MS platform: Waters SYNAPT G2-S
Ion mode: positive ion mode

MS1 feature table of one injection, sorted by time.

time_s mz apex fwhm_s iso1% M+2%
776 676.544 5.6e3 20 - -
776 810.593 4.9e3 55 51 -
776 804.541 3.8e3 10 - -
776 767.530 2.8e3 20 - -
776 358.241 2.7e3 70 - -
776 831.563 2.2e3 9 - -
776 441.355 1.9e3 7 - -
776 607.385 1.8e3 6 - -
776 729.586 1.7e3 26 - -
776 311.256 1.7e3 12 - -
776 607.404 1.5e3 27 - -
776 670.561 1.4e3 19 - -
776 223.144 1.3e3 10 - -
776 563.305 1.2e3 11 - -
777 638.568 3.4e3 6 - -
777 844.521 2.8e3 23 - -
777 742.482 2.4e3 10 - -
777 713.488 2.3e3 17 - -
777 535.324 2.1e3 14 - -
777 746.509 1.9e3 12 - -
777 596.435 1.9e3 4 - -
777 583.393 1.2e3 6 - -
778 608.561 5.4e3 4 - -
778 500.339 4.1e3 13 - -
778 471.226 3.0e3 7 - -
778 566.360 1.8e3 41 - -
778 550.383 1.7e3 4 - -
778 701.529 1.6e3 11 - -
778 413.298 1.3e3 15 - -
779 366.372 3.0e3 12 - -
779 480.548 2.6e3 5 - -
779 606.355 2.0e3 43 - -
779 397.327 1.7e3 8 - -
779 537.485 1.6e3 36 - -
779 591.386 1.4e3 6 - -
779 512.339 1.4e3 7 - -
779 762.586 1.2e3 11 - -
780 537.294 2.6e3 5 - -
780 300.289 2.5e3 7 - -
780 792.485 2.4e3 16 - -
780 608.554 2.4e3 8 - -
780 550.489 1.9e3 50 - -
780 634.574 1.8e3 6 - -
780 751.536 1.7e3 9 - -
780 299.258 1.5e3 4 - -
780 804.523 1.4e3 6 - -
780 751.491 1.3e3 12 - -
781 726.501 4.9e3 32 47 -
781 750.542 4.2e3 35 - -
781 483.340 2.5e3 16 - -
781 744.502 2.2e3 8 - -
781 821.462 2.1e3 4 - -
781 689.418 2.0e3 7 - -
781 745.482 1.7e3 6 - -
782 766.575 5.8e3 21 43 -
782 566.352 4.7e3 9 - -
782 749.525 2.4e3 12 - -
782 831.570 2.3e3 20 - -
782 860.612 1.8e3 25 - -
782 700.522 1.5e3 9 - -
782 533.289 1.3e3 11 - -
783 531.271 6.3e3 6 38 -
783 553.254 4.7e3 5 - -
783 588.504 4.6e3 13 - -
783 772.346 3.6e3 4 - -
783 718.529 3.5e3 14 - -
783 823.541 3.4e3 32 47 -
783 390.122 3.2e3 4 - -
783 650.438 3.1e3 5 58 -
783 766.560 3.0e3 10 - -
783 720.555 2.3e3 12 - -
783 626.569 1.9e3 6 - -
783 537.291 1.7e3 14 - -
783 722.507 1.7e3 19 - -
783 638.607 1.6e3 25 - -
783 787.595 1.4e3 15 - -
783 328.230 1.3e3 7 - -
783 832.593 1.2e3 13 - -
783 551.502 1.1e3 11 - -
783 202.108 1.1e3 11 - -
783 180.124 9.3e2 7 - -
784 513.351 6.3e3 8 36 -
784 569.227 4.7e3 5 - -
784 662.482 3.8e3 12 42 -
784 735.392 2.3e3 14 - -
784 847.536 2.2e3 21 - -
784 596.559 2.2e3 7 - -
784 719.547 2.0e3 6 - -
784 692.502 1.7e3 24 - -
784 745.504 1.7e3 8 - -
784 747.505 1.7e3 12 - -
784 217.105 1.5e3 27 - -
784 337.274 1.3e3 10 - -
784 365.104 1.1e3 16 - -
784 792.582 1.1e3 9 - -
784 700.532 9.7e2 12 - -
785 796.512 3.8e3 17 34 -
785 523.331 2.6e3 23 - -
785 336.325 2.6e3 6 - -
785 576.505 2.6e3 39 - -
